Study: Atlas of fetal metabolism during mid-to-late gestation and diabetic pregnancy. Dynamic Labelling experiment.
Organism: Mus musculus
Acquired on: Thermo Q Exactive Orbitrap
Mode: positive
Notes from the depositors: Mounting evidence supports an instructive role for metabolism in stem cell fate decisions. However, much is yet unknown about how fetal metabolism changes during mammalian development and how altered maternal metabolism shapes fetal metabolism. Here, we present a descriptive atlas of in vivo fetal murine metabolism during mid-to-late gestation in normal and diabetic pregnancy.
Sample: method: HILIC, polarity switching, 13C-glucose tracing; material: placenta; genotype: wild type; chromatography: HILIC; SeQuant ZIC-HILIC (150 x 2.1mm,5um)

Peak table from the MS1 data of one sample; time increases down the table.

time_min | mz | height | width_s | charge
3.90 | 200.0914 | 1.5e4 | 29 | -
3.90 | 156.0653 | 1.2e4 | 35 | -
3.90 | 350.1199 | 1.1e4 | 29 | -
3.90 | 177.0544 | 1.1e4 | 136 | -
3.95 | 120.0758 | 3.0e4 | 16 | -
3.95 | 214.0639 | 2.6e4 | 22 | -
3.95 | 255.1335 | 2.5e4 | 25 | -
3.95 | 192.0687 | 2.3e4 | 13 | -
3.95 | 234.1847 | 1.8e4 | 142 | -
3.95 | 163.0419 | 1.7e4 | 19 | -
3.95 | 366.2098 | 1.7e4 | 146 | -
3.95 | 80.0211 | 1.2e4 | 142 | -
3.95 | 238.0911 | 1.0e4 | 64 | -
3.95 | 327.0073 | 9.9e3 | 120 | -
3.95 | 201.0867 | 9.2e3 | 22 | -
3.95 | 179.0635 | 7.9e3 | 104 | -
4.01 | 132.0655 | 1.1e5 | 29 | -
4.01 | 229.1542 | 8.7e4 | 22 | 1
4.01 | 144.0654 | 7.2e4 | 39 | -
4.01 | 159.1145 | 4.6e4 | 19 | -
4.01 | 237.0863 | 3.3e4 | 16 | -
4.01 | 181.0525 | 2.7e4 | 19 | -
4.01 | 166.0918 | 2.4e4 | 16 | -
4.01 | 212.1086 | 2.4e4 | 123 | -
4.01 | 437.1686 | 1.9e4 | 16 | -
4.01 | 212.0747 | 1.7e4 | 22 | -
4.01 | 288.1546 | 1.4e4 | 22 | -
4.01 | 248.0635 | 1.3e4 | 16 | -
4.01 | 170.0923 | 1.2e4 | 19 | -
4.01 | 224.1276 | 1.1e4 | 91 | -
4.01 | 152.0376 | 1.0e4 | 13 | -
4.01 | 121.0649 | 1.0e4 | 22 | -
4.01 | 77.0386 | 8.1e3 | 13 | -
4.01 | 168.1128 | 7.7e3 | 22 | -
4.01 | 218.1020 | 7.2e3 | 39 | -
4.01 | 143.0394 | 6.5e3 | 41 | -
4.06 | 131.0491 | 1.2e5 | 19 | -
4.06 | 158.1120 | 1.0e5 | 19 | -
4.06 | 210.0499 | 9.0e4 | 16 | -
4.06 | 138.0547 | 8.8e4 | 16 | -
